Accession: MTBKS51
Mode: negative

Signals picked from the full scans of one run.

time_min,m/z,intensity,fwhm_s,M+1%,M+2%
8.98,531.858,7.0e0,4,-,-
8.99,206.976,3.0e1,12,-,-
8.99,631.021,1.0e1,4,-,-
9.00,676.017,1.6e1,6,-,-
9.00,520.048,1.2e1,4,-,-
9.00,112.986,8.1e0,4,-,-
9.00,143.989,6.1e0,5,-,-
9.00,189.861,6.0e0,4,-,-
9.03,532.096,2.2e1,3,-,-
9.03,135.899,7.1e0,3,-,-
9.05,117.930,2.7e1,2,-,-
9.05,262.855,1.2e1,6,-,-
9.05,118.997,1.1e1,9,-,-
9.06,103.919,1.7e1,5,-,-
9.07,701.971,9.3e0,3,-,-
9.07,112.989,9.1e0,6,-,-
9.07,110.947,5.1e0,6,-,-
9.07,486.106,8.1e0,3,-,-
9.07,126.945,4.1e0,4,-,-
9.08,128.933,6.1e0,6,-,-
9.09,293.177,2.0e1,4,-,-
9.10,236.106,3.9e1,9,16,-
9.10,178.978,1.7e1,8,-,-
9.11,438.096,1.1e1,4,-,-
9.11,123.906,6.1e0,5,-,-
9.12,647.006,2.3e1,6,-,-
9.12,125.930,2.3e1,12,-,-
9.12,145.929,1.6e1,5,-,-
9.12,162.981,1.5e1,6,-,-
9.12,206.975,2.6e1,17,-,-
9.12,792.952,3.0e0,3,-,-
9.13,102.951,3.6e1,5,-,-
9.13,117.929,2.5e1,3,-,-
9.13,378.779,5.1e0,5,-,-
9.14,217.857,8.1e0,9,-,-
9.15,174.881,1.8e1,5,-,-
9.16,218.861,1.3e1,4,-,-
9.16,209.159,5.1e0,4,-,-
9.16,104.932,3.0e0,7,-,-
9.17,210.951,5.1e0,5,-,-
9.18,143.988,5.1e0,5,-,-
9.18,134.988,1.5e1,3,-,-
9.18,125.874,8.1e0,9,-,-
9.20,293.173,2.1e1,2,-,-
9.21,125.928,2.6e1,8,-,-
9.21,173.872,2.1e1,5,-,-
9.21,510.027,5.1e0,5,-,-
9.21,167.882,5.1e0,4,-,-
9.22,178.981,1.1e1,4,-,-
9.23,102.952,2.5e1,3,-,-
9.23,218.869,1.4e1,6,-,-
9.23,447.129,9.1e0,3,-,-
9.24,112.991,9.1e0,6,-,-
9.26,145.929,1.7e1,7,-,-
9.26,103.923,1.3e1,5,-,-
9.27,137.010,3.6e1,40,-,-
9.28,126.937,1.4e1,3,-,-
9.29,556.009,1.7e1,5,41,-
9.29,678.011,1.3e1,4,-,-
9.29,270.793,4.1e0,8,-,-
9.29,117.931,3.3e1,20,-,-
9.29,676.009,1.3e1,6,-,-
9.30,135.904,8.1e0,5,-,-
9.30,143.991,7.0e0,6,-,-
9.31,101.939,1.5e1,7,-,-
9.31,112.985,1.1e1,13,-,-
9.32,144.923,4.0e1,40,-,-
9.32,102.950,3.0e1,23,-,-
9.32,511.097,1.7e1,4,-,-
9.32,103.920,1.7e1,4,-,-
9.32,221.160,1.5e1,6,-,-
9.32,522.061,3.0e0,4,-,-
9.33,154.938,5.1e0,4,-,-
9.34,293.180,1.5e1,6,-,-
9.34,125.870,7.0e0,3,-,-
9.34,502.075,6.1e0,7,-,-
9.34,229.023,6.1e0,3,-,-
9.35,528.084,1.0e1,3,-,-
9.35,678.024,4.3e0,5,-,-
9.36,183.012,1.3e1,11,-,-
9.36,110.952,5.3e0,4,-,-
9.37,178.983,1.6e1,8,-,-
9.38,172.870,1.3e1,6,-,-
9.39,162.984,1.9e1,7,-,-
9.39,127.937,7.9e0,6,-,-
9.39,263.867,6.1e0,4,-,-
9.40,127.872,6.2e0,4,-,-
9.40,425.103,5.1e0,4,-,-
9.41,134.896,1.5e1,3,-,-
9.42,129.929,3.0e0,5,-,-
9.43,173.872,1.8e1,5,-,-
9.45,236.106,2.1e1,4,-,-
9.45,218.987,6.1e0,4,-,-
9.45,151.929,5.1e0,3,-,-
9.48,368.974,4.5e1,7,-,-
9.48,206.973,3.4e1,6,-,-
9.48,162.987,1.5e1,4,-,-
9.49,105.933,4.1e0,5,-,-
9.50,145.932,2.2e1,9,-,-
9.51,114.936,1.8e1,11,-,-
